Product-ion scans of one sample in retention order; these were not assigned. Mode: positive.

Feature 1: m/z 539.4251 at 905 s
| m/z | rel. int. |
|---|---|
| 107.096 | 98 |
| 131.082 | 100 |
| 133.070 | 192 |
| 145.104 | 113 |
| 147.081 | 138 |
| 149.131 | 85 |
| 173.093 | 211 |
| 175.111 | 119 |
| 177.145 | 108 |
| 178.126 | 92 |
| 189.088 | 452 |
| 190.093 | 125 |
| 203.177 | 106 |
| 207.100 | 999 |
| 208.106 | 215 |
| 273.265 | 220 |
| 274.261 | 91 |
| 281.293 | 147 |
| 477.376 | 127 |
| 478.370 | 93 |
| 480.392 | 152 |
| 497.347 | 105 |

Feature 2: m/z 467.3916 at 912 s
| m/z | rel. int. |
|---|---|
| 95.084 | 164 |
| 109.103 | 165 |
| 135.118 | 114 |
| 149.131 | 118 |
| 161.129 | 108 |
| 163.150 | 130 |
| 189.163 | 259 |
| 191.180 | 613 |
| 203.180 | 343 |
| 205.199 | 303 |
| 206.198 | 116 |
| 215.181 | 172 |
| 217.194 | 510 |
| 229.189 | 119 |
| 231.212 | 190 |
| 245.227 | 308 |
| 271.243 | 116 |
| 407.369 | 834 |
| 408.366 | 350 |
| 409.370 | 128 |
| 465.373 | 436 |
| 467.385 | 999 |

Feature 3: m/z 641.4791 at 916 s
| m/z | rel. int. |
|---|---|
| 81.065 | 246 |
| 95.089 | 111 |
| 122.933 | 100 |
| 124.041 | 112 |
| 131.079 | 111 |
| 132.054 | 171 |
| 161.099 | 132 |
| 168.039 | 142 |
| 175.111 | 440 |
| 175.148 | 110 |
| 177.055 | 999 |
| 178.059 | 164 |
| 187.069 | 146 |
| 189.089 | 115 |
| 191.112 | 173 |
| 217.045 | 183 |
| 283.862 | 100 |
| 313.277 | 124 |
| 329.107 | 152 |
| 447.351 | 156 |
| 623.375 | 166 |
| 639.428 | 239 |

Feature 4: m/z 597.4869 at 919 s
| m/z | rel. int. |
|---|---|
| 163.110 | 32 |
| 190.123 | 43 |
| 192.139 | 87 |
| 207.066 | 38 |
| 225.077 | 164 |
| 236.128 | 36 |
| 262.108 | 71 |
| 264.123 | 999 |
| 265.125 | 161 |
| 280.118 | 51 |
| 281.140 | 56 |
| 282.134 | 365 |
| 283.137 | 59 |
| 336.182 | 37 |
| 337.193 | 37 |
| 338.195 | 445 |
| 339.199 | 97 |
| 411.272 | 39 |
| 450.319 | 31 |
| 523.403 | 37 |

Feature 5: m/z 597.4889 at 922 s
| m/z | rel. int. |
|---|---|
| 163.111 | 43 |
| 190.123 | 31 |
| 192.139 | 107 |
| 220.097 | 45 |
| 225.076 | 40 |
| 262.108 | 232 |
| 263.107 | 55 |
| 264.123 | 999 |
| 265.126 | 164 |
| 280.118 | 118 |
| 281.119 | 35 |
| 282.133 | 418 |
| 283.137 | 67 |
| 318.172 | 41 |
| 336.182 | 101 |
| 337.193 | 45 |
| 338.195 | 263 |
| 339.199 | 62 |
| 394.258 | 48 |

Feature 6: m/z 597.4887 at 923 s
| m/z | rel. int. |
|---|---|
| 177.057 | 35 |
| 190.123 | 46 |
| 192.138 | 85 |
| 262.107 | 199 |
| 263.109 | 46 |
| 264.123 | 999 |
| 265.125 | 174 |
| 280.118 | 109 |
| 281.123 | 46 |
| 282.134 | 433 |
| 283.139 | 66 |
| 336.180 | 87 |
| 337.186 | 32 |
| 338.195 | 275 |
| 339.197 | 53 |
| 394.257 | 47 |
| 448.301 | 39 |

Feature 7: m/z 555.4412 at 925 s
| m/z | rel. int. |
|---|---|
| 109.099 | 137 |
| 121.100 | 72 |
| 122.083 | 73 |
| 146.068 | 91 |
| 147.079 | 319 |
| 149.135 | 105 |
| 173.095 | 75 |
| 175.112 | 104 |
| 177.055 | 999 |
| 178.055 | 84 |
| 189.095 | 188 |
| 223.066 | 106 |
| 225.058 | 98 |
| 356.081 | 83 |
| 357.068 | 94 |
| 358.062 | 72 |
| 358.078 | 115 |
| 358.083 | 71 |
| 371.092 | 95 |
| 372.099 | 91 |
| 373.098 | 200 |
| 555.442 | 105 |

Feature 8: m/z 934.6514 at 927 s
| m/z | rel. int. |
|---|---|
| 415.175 | 94 |
| 471.239 | 147 |
| 472.242 | 40 |
| 527.301 | 308 |
| 528.304 | 98 |
| 581.238 | 114 |
| 583.362 | 82 |
| 637.302 | 247 |
| 638.305 | 96 |
| 639.425 | 74 |
| 675.354 | 73 |
| 693.365 | 416 |
| 694.368 | 178 |
| 731.415 | 118 |
| 732.419 | 54 |
| 749.428 | 757 |
| 750.430 | 294 |
| 751.433 | 64 |
| 805.489 | 182 |
| 806.491 | 93 |
| 861.551 | 55 |
| 934.644 | 999 |

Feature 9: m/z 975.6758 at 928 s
| m/z | rel. int. |
|---|---|
| 95.088 | 10 |
| 107.088 | 5 |
| 123.117 | 6 |
| 129.073 | 5 |
| 174.101 | 6 |
| 205.120 | 13 |
| 219.177 | 17 |
| 259.167 | 9 |
| 267.071 | 5 |
| 409.373 | 6 |
| 459.187 | 10 |
| 637.306 | 5 |
| 663.292 | 5 |
| 719.359 | 6 |
| 775.409 | 7 |
| 973.623 | 7 |
| 975.666 | 999 |

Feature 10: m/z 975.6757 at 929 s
| m/z | rel. int. |
|---|---|
| 205.125 | 10 |
| 438.504 | 9 |
| 719.360 | 6 |
| 775.421 | 8 |
| 975.666 | 999 |

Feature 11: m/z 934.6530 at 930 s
| m/z | rel. int. |
|---|---|
| 415.176 | 105 |
| 471.238 | 158 |
| 472.242 | 44 |
| 527.302 | 379 |
| 528.305 | 111 |
| 581.239 | 123 |
| 583.364 | 93 |
| 637.303 | 294 |
| 638.305 | 106 |
| 639.426 | 84 |
| 675.353 | 84 |
| 693.366 | 576 |
| 694.369 | 199 |
| 731.416 | 136 |
| 732.419 | 63 |
| 749.429 | 999 |
| 750.431 | 331 |
| 751.433 | 74 |
| 805.490 | 212 |
| 806.493 | 101 |
| 861.551 | 61 |
| 934.644 | 923 |

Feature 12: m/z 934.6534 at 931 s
| m/z | rel. int. |
|---|---|
| 219.176 | 40 |
| 415.176 | 81 |
| 471.238 | 134 |
| 527.301 | 292 |
| 528.305 | 92 |
| 581.239 | 102 |
| 583.364 | 74 |
| 637.302 | 230 |
| 638.304 | 83 |
| 639.426 | 66 |
| 675.353 | 60 |
| 693.365 | 366 |
| 694.368 | 159 |
| 731.416 | 112 |
| 732.418 | 42 |
| 749.428 | 586 |
| 750.431 | 256 |
| 751.432 | 59 |
| 805.490 | 175 |
| 806.491 | 86 |
| 861.553 | 50 |
| 934.644 | 999 |

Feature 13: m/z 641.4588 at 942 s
| m/z | rel. int. |
|---|---|
| 133.066 | 32 |
| 163.075 | 49 |
| 177.055 | 70 |
| 181.049 | 195 |
| 181.085 | 30 |
| 209.079 | 92 |
| 235.060 | 48 |
| 253.071 | 999 |
| 254.073 | 95 |
| 271.081 | 294 |
| 313.271 | 31 |
| 383.205 | 160 |
| 384.206 | 31 |
| 495.329 | 83 |

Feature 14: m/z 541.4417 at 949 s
| m/z | rel. int. |
|---|---|
| 79.056 | 365 |
| 93.069 | 389 |
| 109.103 | 280 |
| 121.100 | 357 |
| 131.051 | 349 |
| 133.068 | 336 |
| 137.129 | 288 |
| 147.077 | 488 |
| 149.096 | 316 |
| 149.131 | 732 |
| 151.106 | 318 |
| 173.094 | 399 |
| 175.113 | 999 |
| 189.087 | 671 |
| 191.109 | 411 |
| 209.120 | 592 |
| 253.199 | 282 |
| 273.258 | 310 |
| 481.324 | 310 |
| 483.378 | 456 |
| 503.482 | 565 |
| 527.360 | 294 |

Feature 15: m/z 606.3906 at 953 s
| m/z | rel. int. |
|---|---|
| 133.063 | 12 |
| 145.028 | 12 |
| 177.054 | 44 |
| 178.059 | 20 |
| 294.135 | 11 |
| 606.384 | 999 |

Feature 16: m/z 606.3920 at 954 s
| m/z | rel. int. |
|---|---|
| 81.073 | 13 |
| 159.119 | 15 |
| 177.056 | 88 |
| 178.057 | 28 |
| 604.378 | 12 |
| 606.386 | 999 |

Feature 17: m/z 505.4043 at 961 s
| m/z | rel. int. |
|---|---|
| 97.101 | 48 |
| 107.050 | 74 |
| 143.084 | 56 |
| 145.104 | 49 |
| 149.059 | 71 |
| 177.127 | 240 |
| 189.090 | 125 |
| 193.126 | 56 |
| 207.103 | 67 |
| 301.214 | 120 |
| 311.239 | 51 |
| 329.247 | 139 |
| 357.239 | 70 |
| 426.389 | 149 |
| 471.407 | 51 |
| 487.375 | 182 |
| 487.432 | 46 |
| 487.449 | 57 |
| 489.416 | 999 |
| 490.416 | 343 |
| 491.423 | 61 |
| 505.407 | 97 |

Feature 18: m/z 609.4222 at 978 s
| m/z | rel. int. |
|---|---|
| 107.050 | 34 |
| 133.065 | 109 |
| 145.029 | 79 |
| 175.112 | 138 |
| 177.056 | 999 |
| 178.058 | 104 |

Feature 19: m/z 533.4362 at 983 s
| m/z | rel. int. |
|---|---|
| 81.073 | 72 |
| 113.058 | 57 |
| 119.095 | 55 |
| 121.104 | 139 |
| 133.067 | 99 |
| 151.113 | 405 |
| 173.095 | 105 |
| 177.055 | 88 |
| 177.131 | 138 |
| 183.097 | 68 |
| 191.106 | 382 |
| 193.124 | 80 |
| 211.153 | 87 |
| 410.384 | 65 |
| 429.408 | 60 |
| 435.368 | 102 |
| 492.429 | 59 |
| 493.385 | 999 |
| 494.382 | 376 |
| 510.389 | 61 |
| 511.395 | 147 |
| 531.414 | 77 |

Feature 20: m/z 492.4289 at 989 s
| m/z | rel. int. |
|---|---|
| 133.064 | 56 |
| 147.117 | 44 |
| 167.106 | 40 |
| 171.015 | 50 |
| 175.112 | 285 |
| 176.117 | 42 |
| 177.127 | 37 |
| 193.123 | 129 |
| 223.116 | 32 |
| 457.387 | 37 |
| 475.399 | 999 |
| 476.402 | 346 |
| 477.402 | 119 |

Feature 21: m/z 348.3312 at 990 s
| m/z | rel. int. |
|---|---|
| 85.109 | 53 |
| 107.064 | 70 |
| 113.134 | 55 |
| 123.118 | 135 |
| 125.093 | 50 |
| 142.865 | 46 |
| 149.133 | 136 |
| 151.153 | 65 |
| 177.125 | 93 |
| 179.999 | 58 |
| 184.116 | 61 |
| 198.051 | 54 |
| 215.172 | 59 |
| 230.142 | 116 |
| 239.236 | 489 |
| 257.210 | 113 |
| 269.223 | 47 |
| 290.161 | 83 |
| 313.273 | 999 |
| 314.275 | 167 |
| 331.287 | 242 |
| 333.286 | 47 |

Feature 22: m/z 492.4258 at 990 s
| m/z | rel. int. |
|---|---|
| 91.055 | 45 |
| 105.072 | 33 |
| 107.051 | 42 |
| 109.065 | 45 |
| 119.086 | 36 |
| 121.102 | 32 |
| 133.065 | 196 |
| 133.101 | 61 |
| 147.116 | 213 |
| 175.112 | 999 |
| 176.114 | 157 |
| 177.127 | 71 |
| 193.122 | 340 |
| 194.127 | 50 |
| 457.389 | 53 |
| 475.398 | 822 |
| 476.401 | 324 |
| 477.400 | 107 |

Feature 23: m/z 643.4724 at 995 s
| m/z | rel. int. |
|---|---|
| 79.056 | 52 |
| 95.084 | 46 |
| 97.067 | 47 |
| 107.051 | 90 |
| 109.068 | 56 |
| 121.101 | 55 |
| 133.066 | 174 |
| 145.029 | 65 |
| 145.066 | 98 |
| 147.112 | 50 |
| 161.087 | 69 |
| 173.094 | 314 |
| 174.102 | 45 |
| 175.111 | 343 |
| 177.055 | 999 |
| 177.125 | 81 |
| 178.058 | 301 |
| 191.108 | 56 |
| 365.217 | 58 |
| 409.377 | 86 |
| 641.475 | 47 |
| 641.494 | 51 |

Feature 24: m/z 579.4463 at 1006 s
| m/z | rel. int. |
|---|---|
| 79.055 | 122 |
| 107.049 | 64 |
| 117.070 | 38 |
| 131.050 | 180 |
| 132.053 | 32 |
| 144.057 | 66 |
| 145.065 | 281 |
| 145.100 | 125 |
| 146.069 | 30 |
| 147.046 | 38 |
| 147.081 | 127 |
| 158.074 | 66 |
| 173.096 | 999 |
| 174.100 | 111 |

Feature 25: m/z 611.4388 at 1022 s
| m/z | rel. int. |
|---|---|
| 107.050 | 109 |
| 145.029 | 81 |
| 177.058 | 999 |
| 177.129 | 178 |
| 178.059 | 105 |

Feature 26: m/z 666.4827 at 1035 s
| m/z | rel. int. |
|---|---|
| 107.049 | 30 |
| 133.065 | 73 |
| 145.028 | 61 |
| 173.096 | 72 |
| 175.112 | 136 |
| 177.055 | 999 |
| 178.058 | 112 |
| 409.381 | 32 |

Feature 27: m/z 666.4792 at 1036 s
| m/z | rel. int. |
|---|---|
| 133.065 | 65 |
| 145.028 | 65 |
| 173.096 | 49 |
| 175.112 | 139 |
| 177.055 | 999 |
| 178.058 | 120 |

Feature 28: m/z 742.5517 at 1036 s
| m/z | rel. int. |
|---|---|
| 251.092 | 411 |
| 252.095 | 59 |
| 269.103 | 999 |
| 270.106 | 144 |
| 308.150 | 154 |
| 309.152 | 88 |
| 311.112 | 141 |
| 326.160 | 50 |
| 381.226 | 201 |
| 382.231 | 50 |
| 438.283 | 39 |
| 439.289 | 33 |
| 441.246 | 35 |
| 493.353 | 47 |
| 553.373 | 84 |
| 554.376 | 33 |
| 665.499 | 37 |

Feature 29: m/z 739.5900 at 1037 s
| m/z | rel. int. |
|---|---|
| 203.181 | 50 |
| 251.091 | 324 |
| 269.102 | 663 |
| 290.141 | 42 |
| 306.135 | 58 |
| 308.149 | 999 |
| 309.154 | 169 |
| 311.113 | 90 |
| 324.143 | 42 |
| 326.160 | 303 |
| 327.163 | 51 |
| 348.144 | 62 |
| 381.226 | 148 |
| 409.383 | 77 |
| 410.386 | 70 |
| 420.273 | 49 |
| 438.286 | 281 |
| 439.288 | 68 |
| 550.412 | 142 |
| 551.413 | 40 |
| 553.370 | 69 |
| 662.540 | 38 |

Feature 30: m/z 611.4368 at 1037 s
| m/z | rel. int. |
|---|---|
| 107.049 | 114 |
| 145.028 | 84 |
| 175.112 | 39 |
| 177.055 | 999 |
| 177.127 | 192 |
| 178.058 | 97 |

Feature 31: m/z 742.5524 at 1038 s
| m/z | rel. int. |
|---|---|
| 251.092 | 599 |
| 252.095 | 105 |
| 269.103 | 999 |
| 270.105 | 146 |
| 308.149 | 155 |
| 309.153 | 78 |
| 311.112 | 265 |
| 312.116 | 32 |
| 326.159 | 49 |
| 327.161 | 37 |
| 381.228 | 249 |
| 382.231 | 65 |
| 423.234 | 69 |
| 438.288 | 46 |
| 439.290 | 31 |
| 441.248 | 41 |
| 493.350 | 48 |
| 553.374 | 178 |
| 554.378 | 57 |
| 665.497 | 48 |

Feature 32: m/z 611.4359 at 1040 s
| m/z | rel. int. |
|---|---|
| 107.050 | 142 |
| 145.028 | 94 |
| 177.055 | 999 |
| 177.127 | 288 |
| 178.057 | 115 |
| 178.129 | 32 |
| 247.060 | 40 |

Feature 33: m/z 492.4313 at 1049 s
| m/z | rel. int. |
|---|---|
| 149.096 | 35 |
| 151.112 | 37 |
| 171.013 | 37 |
| 175.112 | 53 |
| 176.116 | 46 |
| 177.128 | 51 |
| 457.391 | 82 |
| 475.400 | 999 |
| 476.402 | 381 |
| 477.399 | 126 |

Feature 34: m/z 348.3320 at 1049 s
| m/z | rel. int. |
|---|---|
| 95.085 | 91 |
| 107.081 | 47 |
| 123.021 | 47 |
| 123.113 | 91 |
| 125.130 | 61 |
| 137.133 | 48 |
| 150.143 | 48 |
| 151.094 | 48 |
| 221.227 | 88 |
| 226.924 | 53 |
| 239.238 | 999 |
| 240.237 | 132 |
| 248.145 | 116 |
| 253.123 | 52 |
| 257.253 | 126 |
| 290.159 | 181 |
| 291.164 | 50 |
| 313.272 | 859 |
| 314.273 | 173 |
| 330.048 | 64 |
| 330.291 | 55 |
| 331.304 | 100 |

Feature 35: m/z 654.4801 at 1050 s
| m/z | rel. int. |
|---|---|
| 133.065 | 35 |
| 145.029 | 64 |
| 175.112 | 87 |
| 177.056 | 999 |
| 178.059 | 100 |
| 225.077 | 197 |
| 243.087 | 79 |
| 264.124 | 64 |
| 282.134 | 39 |
| 355.211 | 65 |
| 467.336 | 40 |

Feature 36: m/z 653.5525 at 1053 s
| m/z | rel. int. |
|---|---|
| 133.065 | 61 |
| 145.029 | 79 |
| 175.112 | 105 |
| 177.055 | 999 |
| 178.058 | 104 |
| 225.076 | 94 |
| 264.124 | 381 |
| 265.126 | 50 |
| 282.134 | 240 |
| 283.137 | 37 |
| 337.201 | 32 |
| 394.258 | 48 |

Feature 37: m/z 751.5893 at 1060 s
| m/z | rel. int. |
|---|---|
| 88.076 | 84 |
| 302.141 | 55 |
| 320.149 | 999 |
| 321.153 | 165 |
| 338.159 | 293 |
| 339.163 | 57 |
| 409.383 | 50 |
| 432.273 | 40 |
| 450.285 | 317 |
| 451.287 | 74 |
| 562.408 | 191 |
| 563.410 | 67 |
| 674.534 | 34 |
| 751.580 | 36 |

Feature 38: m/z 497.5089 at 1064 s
| m/z | rel. int. |
|---|---|
| 83.084 | 97 |
| 109.110 | 69 |
| 119.084 | 90 |
| 123.116 | 173 |
| 145.096 | 90 |
| 173.095 | 65 |
| 175.111 | 67 |
| 177.159 | 72 |
| 205.182 | 76 |
| 421.439 | 999 |
| 422.440 | 233 |
| 437.432 | 92 |
| 437.476 | 67 |
| 438.436 | 65 |
| 461.439 | 95 |
| 463.459 | 384 |
| 464.447 | 102 |
| 468.420 | 69 |
| 478.400 | 128 |
| 479.397 | 90 |
| 479.443 | 83 |
| 495.418 | 419 |

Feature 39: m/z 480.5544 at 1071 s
| m/z | rel. int. |
|---|---|
| 133.102 | 31 |
| 151.112 | 999 |
| 152.115 | 149 |
| 169.122 | 37 |
| 273.256 | 53 |
| 480.550 | 265 |

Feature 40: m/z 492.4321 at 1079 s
| m/z | rel. int. |
|---|---|
| 83.087 | 38 |
| 107.049 | 106 |
| 149.097 | 42 |
| 149.132 | 39 |
| 171.013 | 40 |
| 177.127 | 496 |
| 178.131 | 115 |
| 195.137 | 81 |
| 223.118 | 37 |
| 281.285 | 31 |
| 457.390 | 74 |
| 458.392 | 34 |
| 473.434 | 48 |
| 474.415 | 42 |
| 475.400 | 999 |
| 475.478 | 67 |
| 476.402 | 386 |
| 477.402 | 131 |

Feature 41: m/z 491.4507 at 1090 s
| m/z | rel. int. |
|---|---|
| 83.086 | 51 |
| 107.049 | 330 |
| 177.127 | 999 |
| 178.131 | 146 |
| 195.138 | 33 |
| 217.120 | 321 |
| 218.121 | 45 |
| 235.133 | 47 |
| 295.238 | 72 |
| 475.398 | 184 |
| 476.403 | 45 |
| 489.370 | 818 |

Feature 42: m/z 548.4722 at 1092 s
| m/z | rel. int. |
|---|---|
| 105.072 | 30 |
| 113.134 | 54 |
| 133.066 | 76 |
| 133.101 | 163 |
| 147.116 | 138 |
| 175.111 | 999 |
| 176.114 | 82 |
| 193.013 | 60 |
| 193.122 | 137 |
| 305.137 | 564 |
| 306.140 | 82 |
| 323.148 | 141 |
| 531.437 | 115 |

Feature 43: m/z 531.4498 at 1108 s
| m/z | rel. int. |
|---|---|
| 107.050 | 246 |
| 149.130 | 38 |
| 175.113 | 82 |
| 177.128 | 999 |
| 178.130 | 138 |
| 323.330 | 46 |

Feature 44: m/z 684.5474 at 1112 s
| m/z | rel. int. |
|---|---|
| 169.049 | 107 |
| 177.054 | 331 |
| 195.066 | 92 |
| 197.082 | 102 |
| 221.046 | 284 |
| 223.061 | 91 |
| 239.056 | 917 |
| 240.059 | 120 |
| 241.071 | 999 |
| 257.065 | 331 |
| 295.116 | 262 |
| 297.133 | 501 |
| 313.128 | 661 |
| 315.144 | 641 |
| 316.145 | 82 |
| 351.177 | 82 |
| 369.190 | 88 |
| 409.383 | 195 |
| 425.252 | 460 |
| 426.256 | 123 |
| 427.269 | 327 |
| 537.377 | 175 |

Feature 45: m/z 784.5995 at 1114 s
| m/z | rel. int. |
|---|---|
| 235.098 | 93 |
| 279.086 | 498 |
| 280.089 | 56 |
| 297.097 | 632 |
| 298.102 | 105 |
| 336.144 | 151 |
| 337.149 | 52 |
| 353.160 | 999 |
| 354.161 | 182 |
| 355.168 | 37 |
| 392.208 | 66 |
| 409.223 | 145 |
| 410.223 | 75 |
| 465.285 | 115 |
| 466.287 | 54 |
| 483.297 | 44 |
| 521.343 | 56 |
| 522.343 | 40 |
| 595.420 | 314 |
| 596.422 | 118 |
| 651.480 | 41 |
| 707.542 | 54 |

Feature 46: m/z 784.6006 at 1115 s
| m/z | rel. int. |
|---|---|
| 207.100 | 51 |
| 235.098 | 96 |
| 279.086 | 399 |
| 280.087 | 75 |
| 297.097 | 752 |
| 298.102 | 125 |
| 336.144 | 170 |
| 337.145 | 82 |
| 353.159 | 999 |
| 354.162 | 238 |
| 392.206 | 51 |
| 409.220 | 156 |
| 410.221 | 78 |
| 411.226 | 40 |
| 465.285 | 154 |
| 466.286 | 48 |
| 483.297 | 57 |
| 521.350 | 55 |
| 595.420 | 350 |
| 596.422 | 136 |
| 651.478 | 42 |
| 707.548 | 84 |

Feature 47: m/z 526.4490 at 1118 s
| m/z | rel. int. |
|---|---|
| 81.074 | 88 |
| 95.087 | 82 |
| 97.103 | 58 |
| 107.048 | 107 |
| 109.103 | 71 |
| 111.117 | 62 |
| 125.134 | 73 |
| 133.101 | 75 |
| 137.136 | 73 |
| 149.135 | 135 |
| 175.149 | 58 |
| 189.163 | 64 |
| 191.176 | 63 |
| 195.137 | 57 |
| 217.192 | 70 |
| 431.462 | 62 |
| 449.470 | 819 |
| 450.472 | 187 |
| 465.465 | 999 |
| 466.466 | 279 |
| 467.473 | 163 |
| 491.485 | 87 |

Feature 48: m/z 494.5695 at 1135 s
| m/z | rel. int. |
|---|---|
| 171.013 | 20 |
| 457.388 | 14 |
| 474.409 | 10 |
| 475.400 | 316 |
| 476.402 | 127 |
| 477.286 | 13 |
| 477.398 | 71 |
| 492.387 | 56 |
| 494.565 | 999 |

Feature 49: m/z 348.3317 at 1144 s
| m/z | rel. int. |
|---|---|
| 86.106 | 142 |
| 109.105 | 136 |
| 131.068 | 148 |
| 147.114 | 212 |
| 174.116 | 115 |
| 219.114 | 121 |
| 230.139 | 359 |
| 230.170 | 134 |
| 231.129 | 216 |
| 239.240 | 585 |
| 248.160 | 125 |
| 290.156 | 325 |
| 291.261 | 144 |
| 307.208 | 331 |
| 313.271 | 999 |
| 313.332 | 155 |
| 314.285 | 140 |
| 330.324 | 146 |
| 330.374 | 178 |
| 331.283 | 204 |
| 333.274 | 157 |
| 346.326 | 153 |

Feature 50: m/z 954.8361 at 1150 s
| m/z | rel. int. |
|---|---|
| 109.101 | 33 |
| 149.134 | 32 |
| 191.179 | 257 |
| 192.183 | 36 |
| 203.179 | 39 |
| 205.195 | 110 |
| 217.194 | 41 |
| 219.211 | 39 |
| 409.383 | 999 |
| 410.386 | 347 |
| 411.389 | 35 |
| 469.402 | 104 |
| 486.430 | 128 |
| 487.439 | 66 |

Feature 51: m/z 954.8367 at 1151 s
| m/z | rel. int. |
|---|---|
| 109.102 | 35 |
| 191.179 | 252 |
| 192.183 | 40 |
| 203.178 | 36 |
| 205.195 | 98 |
| 217.195 | 41 |
| 219.209 | 46 |
| 409.382 | 999 |
| 410.385 | 331 |
| 411.388 | 44 |
| 469.403 | 84 |
| 486.429 | 142 |
| 487.439 | 62 |

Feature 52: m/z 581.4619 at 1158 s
| m/z | rel. int. |
|---|---|
| 81.070 | 77 |
| 105.071 | 107 |
| 107.049 | 764 |
| 108.053 | 65 |
| 109.063 | 48 |
| 119.084 | 35 |
| 121.102 | 32 |
| 133.064 | 559 |
| 134.067 | 54 |
| 147.080 | 32 |
| 147.116 | 190 |
| 149.096 | 999 |
| 150.099 | 143 |
| 175.111 | 889 |
| 176.116 | 91 |
| 177.128 | 59 |

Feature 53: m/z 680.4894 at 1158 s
| m/z | rel. int. |
|---|---|
| 551.328 | 73 |
| 607.392 | 262 |
| 608.394 | 110 |
| 663.456 | 999 |
| 664.458 | 577 |
| 665.459 | 90 |

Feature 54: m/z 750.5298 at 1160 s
| m/z | rel. int. |
|---|---|
| 88.077 | 999 |
| 89.080 | 52 |
| 409.380 | 49 |
| 607.389 | 56 |
| 663.451 | 321 |
| 664.453 | 135 |
| 665.466 | 34 |
| 750.522 | 405 |

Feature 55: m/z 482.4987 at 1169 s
| m/z | rel. int. |
|---|---|
| 97.101 | 36 |
| 109.100 | 41 |
| 135.117 | 34 |
| 183.175 | 38 |
| 429.442 | 101 |
| 447.454 | 321 |
| 448.454 | 108 |
| 449.468 | 289 |
| 450.473 | 63 |
| 463.486 | 54 |
| 464.484 | 44 |
| 465.464 | 999 |
| 465.532 | 32 |
| 466.468 | 310 |
| 467.474 | 55 |

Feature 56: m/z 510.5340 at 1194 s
| m/z | rel. int. |
|---|---|
| 477.501 | 83 |
| 493.498 | 999 |
| 494.499 | 385 |
| 495.502 | 72 |
| 508.582 | 562 |

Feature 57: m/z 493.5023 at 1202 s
| m/z | rel. int. |
|---|---|
| 109.100 | 36 |
| 111.118 | 36 |
| 171.015 | 72 |
| 183.178 | 34 |
| 457.391 | 62 |
| 459.492 | 30 |
| 474.417 | 41 |
| 475.400 | 899 |
| 475.477 | 37 |
| 476.402 | 397 |
| 477.404 | 122 |
| 477.502 | 237 |
| 478.505 | 59 |
| 493.496 | 999 |

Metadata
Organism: Euphorbia hyssopifolia
MS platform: Maxis II q-TOF
Preparation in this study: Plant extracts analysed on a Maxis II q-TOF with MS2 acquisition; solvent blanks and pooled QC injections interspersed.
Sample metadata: material: stem
Title: Various plant parts
